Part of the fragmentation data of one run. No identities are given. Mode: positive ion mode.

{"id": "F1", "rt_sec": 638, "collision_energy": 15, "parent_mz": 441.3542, "peaks": [[177.133, 8], [222.746, 12], [246.941, 24], [248.869, 10], [251.109, 23], [283.260, 12], [301.105, 8], [319.175, 11], [325.276, 8], [331.136, 11], [351.751, 25], [356.143, 12], [371.179, 13], [384.959, 10], [398.217, 12], [401.211, 15], [424.144, 15], [441.356, 100]]}

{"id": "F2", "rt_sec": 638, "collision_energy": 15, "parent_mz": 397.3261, "peaks": [[101.098, 61], [112.896, 40], [191.109, 29], [217.106, 17], [265.149, 44], [359.108, 17], [397.326, 100]]}

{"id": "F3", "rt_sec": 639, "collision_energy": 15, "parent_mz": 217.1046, "peaks": [[106.849, 33], [112.973, 33], [113.895, 51], [114.961, 30], [117.020, 36], [117.034, 49], [131.066, 39], [137.938, 38], [143.076, 30], [145.025, 100], [146.085, 39], [151.090, 41], [155.889, 35], [158.158, 38], [159.105, 38], [166.872, 75], [173.079, 32], [173.087, 57], [175.128, 41], [177.048, 36], [177.116, 32], [178.128, 49], [186.178, 43], [194.877, 57], [196.924, 36], [203.163, 35], [203.943, 57], [214.152, 32]]}

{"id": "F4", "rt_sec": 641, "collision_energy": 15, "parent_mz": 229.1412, "peaks": [[115.041, 23], [124.088, 16], [131.064, 47], [132.079, 40], [137.070, 22], [142.053, 24], [145.079, 19], [145.093, 23], [148.088, 29], [159.094, 28], [159.105, 24], [160.110, 22], [162.099, 25], [170.094, 40], [172.065, 26], [174.121, 31], [174.125, 100], [174.131, 33], [186.090, 16], [186.115, 23], [186.127, 25], [188.121, 49], [189.114, 27], [189.150, 16], [190.060, 25], [203.090, 24], [214.049, 24], [229.139, 19]]}

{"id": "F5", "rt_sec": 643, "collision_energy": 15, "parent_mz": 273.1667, "peaks": [[116.052, 18], [121.040, 12], [135.102, 23], [136.075, 26], [144.087, 13], [147.092, 23], [148.032, 15], [152.065, 12], [155.088, 9], [161.055, 12], [165.070, 11], [170.097, 10], [174.087, 9], [176.084, 19], [179.074, 9], [179.148, 8], [180.079, 13], [188.106, 16], [199.134, 12], [203.103, 9], [203.132, 13], [217.111, 13], [229.171, 14], [259.057, 13], [273.167, 100]]}

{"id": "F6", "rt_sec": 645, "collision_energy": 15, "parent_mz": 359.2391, "peaks": [[107.063, 7], [119.084, 8], [135.119, 3], [137.005, 3], [159.121, 10], [160.946, 6], [202.864, 4], [212.142, 4], [227.154, 3], [234.149, 4], [234.736, 5], [254.095, 4], [261.171, 4], [270.038, 3], [282.279, 4], [289.157, 4], [302.149, 3], [302.253, 4], [306.732, 3], [316.725, 3], [322.753, 7], [327.786, 4], [330.225, 6], [342.962, 4], [359.241, 100]]}

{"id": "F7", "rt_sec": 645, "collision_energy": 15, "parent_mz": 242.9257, "peaks": [[124.088, 84], [149.108, 57], [157.044, 59], [158.074, 25], [159.068, 23], [172.107, 29], [172.114, 25], [185.095, 34], [186.099, 39], [201.091, 49], [201.135, 38], [202.098, 23], [204.102, 34], [213.137, 41], [216.127, 31], [234.058, 100]]}

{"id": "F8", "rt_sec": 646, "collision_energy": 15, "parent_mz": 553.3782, "peaks": [[184.974, 5], [197.077, 6], [200.860, 4], [216.097, 4], [216.844, 5], [216.927, 9], [220.104, 5], [224.037, 5], [226.959, 5], [229.125, 7], [234.983, 5], [267.042, 6], [270.259, 6], [293.993, 4], [342.956, 6], [350.114, 12], [422.314, 8], [427.332, 5], [481.860, 4], [484.179, 5], [486.319, 4], [495.307, 4], [507.234, 5], [514.726, 5], [535.451, 8], [545.777, 13], [551.639, 4], [553.382, 100]]}

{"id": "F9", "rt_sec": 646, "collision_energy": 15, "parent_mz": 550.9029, "peaks": [[101.005, 39], [112.896, 31], [174.187, 33], [196.862, 59], [199.223, 41], [202.890, 45], [218.834, 55], [252.100, 35], [254.235, 65], [262.861, 92], [298.353, 63], [304.914, 47], [311.298, 45], [321.224, 41], [326.269, 47], [340.962, 35], [387.277, 39], [400.323, 51], [400.892, 73], [401.777, 39], [416.156, 53], [448.117, 69], [450.240, 100], [467.333, 76], [474.241, 35], [481.265, 59], [482.549, 33], [532.423, 47]]}

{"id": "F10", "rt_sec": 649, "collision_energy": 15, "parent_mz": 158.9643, "peaks": [[118.065, 100], [119.074, 33], [121.088, 40], [132.079, 50], [144.074, 34], [147.074, 39], [148.061, 41]]}

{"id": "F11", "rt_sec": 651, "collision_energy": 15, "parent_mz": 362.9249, "peaks": [[146.080, 75], [154.968, 62], [159.091, 88], [173.898, 72], [176.143, 66], [179.067, 84], [184.888, 100], [246.185, 78]]}

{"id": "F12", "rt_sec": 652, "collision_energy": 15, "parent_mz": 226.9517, "peaks": [[104.123, 69], [114.101, 51], [123.903, 59], [129.070, 65], [131.083, 69], [132.083, 49], [132.934, 57], [144.068, 57], [144.080, 75], [145.099, 71], [149.193, 59], [149.828, 90], [154.078, 49], [159.094, 59], [160.089, 75], [162.798, 55], [165.915, 67], [169.025, 78], [171.958, 49], [173.081, 55], [175.120, 84], [182.146, 100], [185.102, 65], [185.841, 51], [186.070, 57], [196.117, 71], [201.963, 75], [216.008, 65]]}

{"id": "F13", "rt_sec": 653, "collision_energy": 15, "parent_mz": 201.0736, "peaks": [[117.069, 28], [126.936, 31], [133.083, 60], [141.060, 52], [146.083, 26], [150.115, 29], [157.054, 28], [157.088, 31], [158.101, 100], [159.088, 45], [160.087, 26], [162.091, 67], [162.106, 24], [163.898, 36], [172.087, 48], [174.090, 28], [176.077, 48], [182.097, 31], [184.112, 26], [187.063, 24], [187.115, 38]]}

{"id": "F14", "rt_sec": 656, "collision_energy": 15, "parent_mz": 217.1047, "peaks": [[100.900, 77], [100.992, 55], [105.994, 60], [109.105, 49], [109.955, 48], [110.067, 55], [112.847, 68], [118.065, 51], [122.966, 43], [124.864, 79], [131.910, 100], [134.060, 45], [134.960, 51], [139.106, 43], [143.070, 43], [144.851, 81], [151.030, 74], [156.178, 57], [175.050, 45], [175.974, 43], [176.192, 87], [177.115, 53], [183.145, 49], [186.973, 49], [188.008, 94], [190.059, 72], [203.843, 45], [217.108, 91]]}

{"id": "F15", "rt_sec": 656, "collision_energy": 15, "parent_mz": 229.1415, "peaks": [[101.964, 76], [120.084, 100], [121.078, 46], [132.080, 90], [133.078, 37], [135.175, 30], [144.079, 15], [144.085, 69], [151.089, 26], [156.055, 40], [160.099, 56], [163.037, 39], [172.059, 46], [173.094, 62], [174.106, 42], [174.129, 32], [175.133, 65], [184.116, 46], [186.103, 62], [189.105, 46], [189.111, 56], [213.113, 58], [215.089, 26], [216.137, 93]]}

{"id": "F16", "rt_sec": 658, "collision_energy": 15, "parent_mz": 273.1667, "peaks": [[142.070, 40], [148.086, 34], [148.111, 21], [154.073, 34], [159.075, 33], [167.069, 27], [172.073, 28], [172.084, 34], [177.146, 33], [179.118, 40], [187.122, 21], [188.143, 33], [196.111, 24], [227.941, 57], [230.126, 22], [230.147, 22], [232.114, 27], [256.849, 42], [273.164, 100]]}

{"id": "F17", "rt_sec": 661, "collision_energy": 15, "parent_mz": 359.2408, "peaks": [[106.086, 8], [120.915, 8], [180.102, 7], [210.106, 7], [223.864, 8], [274.152, 6], [278.940, 7], [290.179, 7], [293.175, 9], [295.708, 5], [296.293, 6], [298.964, 10], [315.137, 16], [325.751, 7], [335.381, 16], [342.033, 8], [359.241, 100]]}

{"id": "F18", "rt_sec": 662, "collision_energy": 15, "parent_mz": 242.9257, "peaks": [[105.071, 24], [107.969, 26], [123.868, 29], [124.039, 26], [124.090, 100], [124.100, 34], [128.913, 42], [132.068, 40], [142.063, 32], [148.089, 26], [157.080, 40], [159.091, 25], [161.082, 37], [161.099, 29], [162.102, 47], [164.104, 24], [185.080, 34], [185.178, 23], [196.088, 61], [197.098, 44], [200.129, 58], [226.142, 37], [228.095, 34], [228.997, 24]]}

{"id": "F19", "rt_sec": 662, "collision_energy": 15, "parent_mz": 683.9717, "peaks": [[105.071, 51], [135.007, 100], [192.914, 60], [216.840, 51], [221.086, 41], [237.106, 43], [282.060, 37], [284.847, 44], [327.344, 69], [334.401, 47], [355.075, 40], [356.066, 77], [361.238, 53], [375.283, 39], [400.981, 47], [402.979, 69], [403.705, 49], [410.897, 66], [411.314, 77], [482.844, 37], [572.446, 56], [582.688, 56], [618.520, 39], [637.447, 49], [643.434, 40], [650.909, 71], [651.914, 56], [662.648, 39]]}

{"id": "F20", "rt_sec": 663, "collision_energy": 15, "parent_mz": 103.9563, "peaks": [[100.107, 100]]}

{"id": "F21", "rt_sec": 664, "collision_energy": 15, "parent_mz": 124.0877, "peaks": [[101.117, 26], [102.094, 21], [104.877, 22], [107.908, 13], [108.921, 23], [116.018, 12], [124.089, 100]]}

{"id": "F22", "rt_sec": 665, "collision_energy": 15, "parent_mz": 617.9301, "peaks": [[106.954, 60], [162.974, 53], [190.915, 60], [244.006, 40], [300.813, 53], [328.834, 55], [345.062, 40], [368.808, 49], [370.295, 55], [378.210, 57], [381.734, 36], [382.940, 47], [385.254, 47], [385.999, 100], [410.263, 49], [419.829, 47], [441.313, 43], [447.885, 45], [461.271, 64], [484.135, 40], [489.139, 45], [502.759, 55], [543.535, 47], [550.156, 72], [553.310, 64], [564.766, 57], [575.211, 72], [594.794, 81]]}

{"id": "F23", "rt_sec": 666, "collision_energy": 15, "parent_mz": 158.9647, "peaks": [[108.068, 79], [115.054, 35], [116.064, 81], [118.064, 47], [121.066, 56], [121.092, 35], [135.092, 44], [140.034, 44], [143.072, 100]]}

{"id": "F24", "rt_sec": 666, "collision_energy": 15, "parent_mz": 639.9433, "peaks": [[106.950, 33], [150.983, 36], [172.961, 53], [182.894, 56], [233.100, 42], [242.923, 51], [250.866, 45], [255.231, 33], [267.098, 44], [283.266, 100], [297.157, 53], [362.852, 35], [363.259, 40], [409.232, 56], [424.815, 62], [431.059, 38], [442.775, 47], [442.922, 35], [446.794, 36], [490.794, 40], [536.760, 49], [572.890, 38], [573.355, 35], [598.390, 75], [601.940, 38], [603.395, 49], [606.378, 51], [638.257, 35]]}

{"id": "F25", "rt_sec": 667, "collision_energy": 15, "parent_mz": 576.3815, "peaks": [[115.881, 15], [135.002, 18], [276.114, 19], [319.084, 16], [331.723, 16], [337.847, 35], [342.165, 22], [349.319, 19], [350.147, 18], [352.282, 22], [359.266, 18], [361.307, 22], [374.082, 17], [382.369, 22], [428.413, 33], [432.021, 26], [438.984, 23], [447.027, 17], [462.234, 16], [465.897, 16], [477.452, 18], [480.047, 17], [487.499, 16], [490.994, 18], [511.336, 18], [550.928, 18], [568.982, 16], [576.383, 100]]}

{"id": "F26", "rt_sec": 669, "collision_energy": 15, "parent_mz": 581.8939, "peaks": [[106.951, 100], [108.948, 20], [139.911, 19], [158.966, 53], [166.951, 28], [174.937, 75], [184.888, 42], [200.039, 19], [224.921, 26], [242.928, 42], [256.025, 25], [259.937, 35], [262.901, 29], [278.884, 29], [279.255, 22], [287.196, 20], [338.353, 19], [366.911, 56], [380.818, 19], [447.266, 27], [461.732, 35], [535.391, 29], [536.275, 29], [542.789, 42], [549.548, 47], [565.559, 25], [567.214, 59]]}

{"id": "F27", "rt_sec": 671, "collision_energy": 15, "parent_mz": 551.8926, "peaks": [[112.896, 66], [147.003, 58], [171.137, 100], [190.044, 79], [193.123, 86], [200.862, 86], [233.038, 55], [267.078, 72], [298.349, 55], [356.062, 97], [367.133, 48], [413.909, 52], [414.892, 83], [486.904, 79], [513.245, 52], [516.988, 66]]}

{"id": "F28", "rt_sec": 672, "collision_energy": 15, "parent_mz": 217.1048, "peaks": [[100.869, 28], [115.042, 17], [122.018, 21], [123.092, 27], [123.842, 29], [126.126, 65], [128.061, 34], [129.072, 21], [131.126, 22], [140.902, 38], [146.070, 18], [160.103, 100], [161.107, 20], [164.058, 33], [166.836, 27], [169.876, 21], [175.099, 19], [177.048, 27], [177.069, 39], [178.092, 25], [186.825, 26], [190.816, 20], [190.959, 32], [192.153, 36], [192.767, 17], [205.175, 24], [208.876, 19], [217.108, 53]]}

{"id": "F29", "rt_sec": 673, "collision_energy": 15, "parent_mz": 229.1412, "peaks": [[124.088, 17], [131.060, 30], [133.081, 38], [146.097, 40], [148.086, 17], [162.057, 36], [173.104, 24], [176.954, 42], [192.103, 33], [200.874, 24], [211.103, 30], [212.240, 20], [229.137, 100], [229.142, 44]]}

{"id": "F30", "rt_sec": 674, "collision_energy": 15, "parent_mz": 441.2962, "peaks": [[175.145, 41], [180.091, 24], [202.927, 24], [202.988, 21], [228.113, 26], [257.133, 33], [284.912, 18], [299.190, 67], [303.102, 24], [308.036, 38], [312.987, 22], [369.113, 42], [371.970, 32], [382.348, 29], [384.952, 41], [386.891, 18], [389.992, 24], [399.172, 21], [441.298, 100]]}

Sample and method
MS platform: Waters SYNAPT G2-S
